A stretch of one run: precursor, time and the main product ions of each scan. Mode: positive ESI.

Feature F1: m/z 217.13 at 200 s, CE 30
60.61; 78% / 62.83; 77% / 62.90; 80% / 65.53; 72% / 65.59; 70% /
67.20; 73% / 67.48; 79% / 68.23; 78% / 68.31; 90% / 76.04; 75% /
77.41; 91% / 97.41; 88% / 101.14; 82% / 115.95; 88% / 192.81; 100%

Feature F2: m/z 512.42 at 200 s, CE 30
52.58; 22% / 54.22; 16% / 63.57; 14% / 65.52; 15% / 68.16; 15% /
68.16; 19% / 77.29; 14% / 77.44; 15% / 91.53; 18% / 193.15; 18% /
221.55; 100% / 223.54; 16% / 301.48; 39%

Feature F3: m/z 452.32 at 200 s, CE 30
52.86; 26% / 59.43; 27% / 60.47; 27% / 60.49; 29% / 64.70; 29% /
65.35; 32% / 65.37; 25% / 68.07; 29% / 68.08; 31% / 71.34; 32% /
73.97; 33% / 77.15; 41% / 97.18; 32% / 101.43; 26% / 102.12; 30% /
102.12; 30% / 119.33; 31% / 194.06; 30% / 223.46; 100% / 299.83; 30% /
439.57; 32% / 449.26; 29%

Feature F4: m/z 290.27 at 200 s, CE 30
65.21; 47% / 65.26; 45% / 65.26; 42% / 70.76; 44% / 70.82; 44% /
70.88; 57% / 70.96; 39% / 73.85; 53% / 73.86; 38% / 77.16; 41% /
84.27; 38% / 84.35; 38% / 84.37; 40% / 88.15; 33% / 97.10; 33% /
103.91; 36% / 107.05; 44% / 130.10; 39% / 144.80; 37% / 161.08; 34% /
169.72; 33% / 224.66; 100%

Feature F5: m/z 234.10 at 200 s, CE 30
67.52; 36% / 77.76; 34% / 87.75; 32% / 103.46; 35% / 112.88; 34% /
123.20; 40% / 193.38; 34% / 214.14; 33% / 221.58; 33% / 224.65; 100%

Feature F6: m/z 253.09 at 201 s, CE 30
54.22; 25% / 61.41; 26% / 62.27; 26% / 64.81; 23% / 67.53; 27% /
67.65; 32% / 69.46; 30% / 70.37; 26% / 70.43; 23% / 74.02; 22% /
76.78; 23% / 87.30; 23% / 222.95; 100%

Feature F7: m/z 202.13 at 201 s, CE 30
58.20; 76% / 62.89; 74% / 63.09; 100% / 77.50; 75% / 77.75; 72% /
88.30; 85% / 131.39; 91%

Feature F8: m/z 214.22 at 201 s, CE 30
50.65; 77% / 52.73; 77% / 60.95; 79% / 61.87; 82% / 62.78; 77% /
64.02; 80% / 64.37; 73% / 65.28; 72% / 65.50; 72% / 67.97; 100% /
77.19; 73% / 80.85; 82% / 81.32; 78% / 84.36; 87% / 90.37; 79% /
102.09; 84% / 106.03; 74% / 109.58; 77% / 134.35; 90% / 147.35; 78% /
152.69; 96%

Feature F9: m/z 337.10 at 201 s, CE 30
52.31; 39% / 52.81; 42% / 54.50; 46% / 62.75; 50% / 68.04; 62% /
70.92; 43% / 72.25; 45% / 76.48; 42% / 87.18; 43% / 100.27; 43% /
104.65; 48% / 107.50; 53% / 147.44; 51% / 151.33; 44% / 168.85; 43% /
196.50; 44% / 223.90; 90% / 223.91; 100% / 232.20; 45%

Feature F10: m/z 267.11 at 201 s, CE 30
50.52; 36% / 52.08; 37% / 62.78; 35% / 64.56; 39% / 64.87; 37% /
65.27; 46% / 70.87; 41% / 73.96; 42% / 80.49; 38% / 83.77; 43% /
87.96; 39% / 109.56; 38% / 114.62; 39% / 129.11; 45% / 136.94; 41% /
149.51; 41% / 183.91; 39% / 225.64; 100%

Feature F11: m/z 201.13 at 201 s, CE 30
51.77; 79% / 55.59; 72% / 58.24; 85% / 60.51; 83% / 60.92; 87% /
64.86; 83% / 71.00; 86% / 73.99; 96% / 77.18; 100% / 77.34; 80% /
78.94; 81% / 83.09; 79% / 88.46; 85% / 103.29; 91%

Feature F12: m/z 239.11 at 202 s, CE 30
59.79; 49% / 60.27; 46% / 65.28; 52% / 65.29; 49% / 101.35; 46% /
106.13; 48% / 149.86; 51% / 166.47; 45% / 176.09; 58% / 192.11; 55% /
225.30; 100% / 225.32; 68% / 229.94; 45%

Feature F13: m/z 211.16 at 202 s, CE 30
53.11; 74% / 56.07; 85% / 56.92; 70% / 61.64; 76% / 62.45; 79% /
63.71; 76% / 65.28; 78% / 73.77; 100% / 88.36; 81% / 90.03; 73% /
117.61; 77% / 165.63; 76%

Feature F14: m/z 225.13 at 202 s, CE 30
50.06; 48% / 63.34; 53% / 66.01; 54% / 71.48; 54% / 115.26; 51% /
214.63; 52% / 224.89; 100%

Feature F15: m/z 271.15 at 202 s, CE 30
50.09; 49% / 50.28; 42% / 52.37; 51% / 52.58; 48% / 53.14; 45% /
53.91; 48% / 62.84; 55% / 62.86; 52% / 62.89; 48% / 68.11; 58% /
73.96; 54% / 109.05; 50% / 153.03; 58% / 183.86; 47% / 207.54; 56% /
224.54; 100%

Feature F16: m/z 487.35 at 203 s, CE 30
53.34; 16% / 55.35; 19% / 59.20; 18% / 62.84; 17% / 62.93; 20% /
65.29; 21% / 70.93; 21% / 76.14; 21% / 82.52; 17% / 86.11; 21% /
88.33; 19% / 88.62; 18% / 92.58; 18% / 93.91; 23% / 222.45; 100% /
242.97; 18% / 286.37; 24% / 301.49; 26% / 321.48; 19% / 468.40; 26%

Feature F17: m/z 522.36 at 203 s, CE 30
60.59; 26% / 63.00; 34% / 65.44; 34% / 65.46; 30% / 65.46; 27% /
68.23; 39% / 74.23; 27% / 81.00; 28% / 84.41; 28% / 88.63; 28% /
95.48; 30% / 100.84; 27% / 181.80; 31% / 188.51; 36% / 211.42; 30% /
222.57; 100% / 222.58; 51% / 254.97; 28% / 301.49; 51% / 315.92; 34% /
339.45; 30% / 389.40; 31% / 462.32; 28% / 495.42; 32%

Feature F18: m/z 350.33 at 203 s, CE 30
62.88; 27% / 63.01; 24% / 65.56; 24% / 67.33; 24% / 71.09; 24% /
74.17; 26% / 76.52; 29% / 77.32; 23% / 84.25; 21% / 127.22; 21% /
141.35; 22% / 141.89; 20% / 146.04; 27% / 156.71; 23% / 161.53; 23% /
215.92; 23% / 221.79; 100% / 251.29; 23% / 258.55; 21% / 297.36; 28% /
301.49; 44%

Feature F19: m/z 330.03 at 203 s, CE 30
50.56; 33% / 57.96; 40% / 58.16; 28% / 65.41; 25% / 73.97; 34% /
78.31; 35% / 78.97; 28% / 80.65; 32% / 82.32; 30% / 94.14; 27% /
97.27; 32% / 110.44; 33% / 119.50; 31% / 120.61; 35% / 201.01; 35% /
221.07; 36% / 251.92; 31% / 301.49; 100%

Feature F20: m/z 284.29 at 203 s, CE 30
55.35; 17% / 56.11; 17% / 62.88; 16% / 65.42; 17% / 65.56; 18% /
68.21; 16% / 68.21; 20% / 71.10; 17% / 71.12; 14% / 72.59; 17% /
77.40; 19% / 88.87; 17% / 99.44; 18% / 102.10; 28% / 113.41; 17% /
120.26; 18% / 199.47; 16% / 221.46; 100% / 232.36; 18%

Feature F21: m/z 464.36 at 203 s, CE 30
58.67; 29% / 62.87; 32% / 65.24; 30% / 71.86; 32% / 74.02; 31% /
84.49; 26% / 89.78; 32% / 93.73; 30% / 111.40; 32% / 132.42; 29% /
163.14; 29% / 164.03; 31% / 165.07; 26% / 194.81; 31% / 200.52; 29% /
223.76; 100% / 241.34; 30% / 292.84; 33% / 317.40; 32% / 333.20; 30% /
358.45; 33% / 388.15; 33% / 403.23; 31% / 452.74; 34%

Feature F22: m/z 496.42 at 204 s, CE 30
53.67; 17% / 56.40; 17% / 60.49; 16% / 60.76; 18% / 65.35; 21% /
68.13; 19% / 77.19; 19% / 124.91; 17% / 125.32; 16% / 144.99; 17% /
164.00; 17% / 218.92; 20% / 220.92; 35% / 220.94; 100% / 255.92; 17% /
281.55; 19% / 301.49; 31% / 446.91; 20%

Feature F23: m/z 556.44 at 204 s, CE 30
54.24; 24% / 57.03; 26% / 57.54; 29% / 58.73; 25% / 58.73; 25% /
63.51; 25% / 66.08; 22% / 68.67; 23% / 68.75; 28% / 68.83; 24% /
73.90; 22% / 97.25; 23% / 110.20; 25% / 113.22; 23% / 124.59; 25% /
184.57; 28% / 220.91; 72% / 220.93; 100% / 252.47; 25% / 269.47; 24% /
301.49; 53% / 310.93; 25% / 313.21; 23% / 385.25; 31% / 402.41; 28% /
445.51; 24% / 550.45; 26%

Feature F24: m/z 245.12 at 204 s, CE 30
60.58; 14% / 66.98; 12% / 70.91; 15% / 71.17; 14% / 73.77; 12% /
73.82; 13% / 79.18; 14% / 99.56; 13% / 107.77; 13% / 112.23; 14% /
113.46; 13% / 119.57; 14% / 140.90; 14% / 148.05; 14% / 156.52; 14% /
195.05; 14% / 220.87; 100%

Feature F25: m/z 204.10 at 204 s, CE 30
58.51; 85% / 62.59; 92% / 65.30; 66% / 73.77; 75% / 73.86; 93% /
84.20; 81% / 94.23; 87% / 96.98; 100% / 97.36; 77% / 105.27; 78% /
105.61; 79% / 131.14; 91% / 134.18; 79% / 157.61; 75% / 160.81; 75%

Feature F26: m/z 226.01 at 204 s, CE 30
51.39; 81% / 57.71; 78% / 58.73; 94% / 61.80; 84% / 63.29; 94% /
65.95; 84% / 68.59; 83% / 72.10; 80% / 72.46; 76% / 73.64; 87% /
102.81; 75% / 108.48; 78% / 111.59; 78% / 113.40; 99% / 121.92; 76% /
122.60; 77% / 128.90; 100% / 130.36; 77% / 136.95; 88% / 188.38; 78% /
207.87; 89% / 214.38; 89%

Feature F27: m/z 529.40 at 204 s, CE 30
54.33; 15% / 54.70; 17% / 57.38; 16% / 63.12; 20% / 64.41; 19% /
65.45; 18% / 74.21; 18% / 74.70; 18% / 80.88; 18% / 90.93; 20% /
103.89; 18% / 108.46; 17% / 114.12; 16% / 118.38; 19% / 130.57; 21% /
131.13; 24% / 135.43; 17% / 174.59; 17% / 192.36; 18% / 222.07; 100% /
249.00; 17% / 254.94; 17% / 290.64; 20% / 301.48; 23% / 414.17; 17%

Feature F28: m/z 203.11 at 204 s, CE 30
50.07; 83% / 52.48; 81% / 60.51; 91% / 61.08; 72% / 62.97; 100% /
65.43; 77% / 68.08; 79% / 77.31; 80% / 77.47; 94% / 77.74; 79% /
91.07; 83% / 98.29; 90% / 137.05; 90% / 144.41; 85% / 197.22; 91% /
200.81; 81%

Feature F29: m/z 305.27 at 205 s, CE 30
51.99; 13% / 55.12; 14% / 62.66; 13% / 62.96; 12% / 65.54; 20% /
65.55; 13% / 66.31; 15% / 68.24; 17% / 68.25; 20% / 72.85; 14% /
84.59; 12% / 87.91; 13% / 88.63; 14% / 88.64; 13% / 109.07; 13% /
172.85; 14% / 207.47; 16% / 221.30; 100% / 301.49; 35%

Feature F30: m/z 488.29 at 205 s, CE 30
54.64; 16% / 58.72; 17% / 63.56; 23% / 73.37; 17% / 76.39; 17% /
79.79; 19% / 86.41; 17% / 103.21; 20% / 107.34; 20% / 113.58; 18% /
142.02; 20% / 154.15; 24% / 162.07; 20% / 163.63; 17% / 215.00; 20% /
221.29; 100% / 221.30; 17% / 235.82; 18% / 258.03; 24% / 301.49; 37% /
329.80; 19% / 365.15; 19% / 435.29; 21% / 435.91; 19%

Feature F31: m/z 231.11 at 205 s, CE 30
54.03; 46% / 62.94; 42% / 65.40; 38% / 68.16; 49% / 68.16; 46% /
68.18; 51% / 71.06; 47% / 92.73; 38% / 95.41; 39% / 96.91; 37% /
97.38; 43% / 104.14; 46% / 141.50; 45% / 216.24; 54% / 222.37; 100% /
222.38; 87%

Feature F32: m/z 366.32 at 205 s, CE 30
52.46; 12% / 56.84; 12% / 57.70; 14% / 60.38; 13% / 60.56; 12% /
63.65; 13% / 68.15; 17% / 71.08; 15% / 89.65; 15% / 97.37; 14% /
100.70; 14% / 117.61; 18% / 118.32; 15% / 133.44; 14% / 153.91; 14% /
201.06; 15% / 206.99; 15% / 221.00; 100% / 301.48; 28%

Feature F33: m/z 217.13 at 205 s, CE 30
54.61; 77% / 60.21; 72% / 65.49; 74% / 66.47; 91% / 68.20; 82% /
70.94; 94% / 71.07; 82% / 88.57; 92% / 106.79; 83% / 114.12; 84% /
130.39; 91% / 146.75; 93% / 147.42; 100%

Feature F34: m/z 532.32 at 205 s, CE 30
50.36; 20% / 51.15; 21% / 55.79; 21% / 56.56; 21% / 56.86; 20% /
57.07; 20% / 58.97; 18% / 64.47; 18% / 65.35; 21% / 65.43; 18% /
68.10; 21% / 68.87; 21% / 70.59; 19% / 80.75; 23% / 80.80; 25% /
140.19; 23% / 221.50; 100% / 257.08; 23% / 275.83; 20% / 457.57; 21%

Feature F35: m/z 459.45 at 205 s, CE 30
60.37; 54% / 61.46; 52% / 62.78; 46% / 65.24; 59% / 65.25; 53% /
65.32; 54% / 66.84; 50% / 67.96; 59% / 68.02; 60% / 70.80; 59% /
70.94; 60% / 71.47; 53% / 77.11; 48% / 82.88; 43% / 84.93; 53% /
89.04; 47% / 90.32; 52% / 96.12; 52% / 103.05; 48% / 104.09; 49% /
119.22; 53% / 225.38; 100% / 241.35; 53% / 255.01; 60% / 281.92; 56% /
291.97; 58% / 324.81; 63% / 415.36; 55% / 424.91; 61% / 428.08; 55%

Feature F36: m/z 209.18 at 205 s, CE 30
58.66; 78% / 61.66; 62% / 62.78; 94% / 62.87; 73% / 63.23; 78% /
66.04; 64% / 67.68; 67% / 67.99; 100% / 68.35; 77% / 70.87; 76% /
70.89; 90% / 73.97; 83% / 75.24; 66% / 77.10; 73% / 77.14; 79% /
77.22; 90% / 78.02; 80% / 84.43; 72% / 89.28; 70% / 111.64; 81% /
140.20; 86% / 143.03; 81%

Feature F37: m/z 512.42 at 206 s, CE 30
67.60; 20% / 67.62; 22% / 67.63; 16% / 70.03; 19% / 75.09; 19% /
79.98; 17% / 87.74; 17% / 219.84; 18% / 221.55; 100% / 301.49; 27%

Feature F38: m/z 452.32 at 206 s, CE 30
50.84; 30% / 62.32; 37% / 63.53; 35% / 65.40; 28% / 67.52; 42% /
67.55; 28% / 67.66; 32% / 72.33; 33% / 87.86; 31% / 91.58; 35% /
112.47; 33% / 125.18; 34% / 128.94; 43% / 140.42; 36% / 195.21; 38% /
223.47; 100% / 286.31; 36% / 388.35; 35% / 447.92; 40%

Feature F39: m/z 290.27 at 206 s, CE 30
56.33; 17% / 57.76; 17% / 59.57; 18% / 61.98; 17% / 64.85; 19% /
66.41; 16% / 67.55; 19% / 70.60; 18% / 76.62; 19% / 87.01; 19% /
87.02; 20% / 87.77; 17% / 101.83; 19% / 105.97; 16% / 118.47; 18% /
122.17; 18% / 137.47; 17% / 146.03; 21% / 150.29; 18% / 221.91; 100% /
249.59; 16%

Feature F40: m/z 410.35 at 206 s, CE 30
53.72; 26% / 56.56; 30% / 58.25; 25% / 63.18; 30% / 65.64; 33% /
68.33; 33% / 75.33; 30% / 131.54; 32% / 137.52; 35% / 174.83; 28% /
201.41; 28% / 207.87; 30% / 221.90; 100% / 221.91; 55% / 251.12; 32% /
255.07; 33% / 301.49; 52%

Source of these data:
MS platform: Thermo Q Exactive HF-X Orbitrap
Run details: run type: pooled QC; method: reversed phase C30, polarity switching; sample source: Plasma VLDL Fraction; material: Blood (plasma); chromatography: Reversed phase; Thermo Accucore C30 (150 x 2.1 mm, 2.6 µm); sec fraction: QC Pool
Title: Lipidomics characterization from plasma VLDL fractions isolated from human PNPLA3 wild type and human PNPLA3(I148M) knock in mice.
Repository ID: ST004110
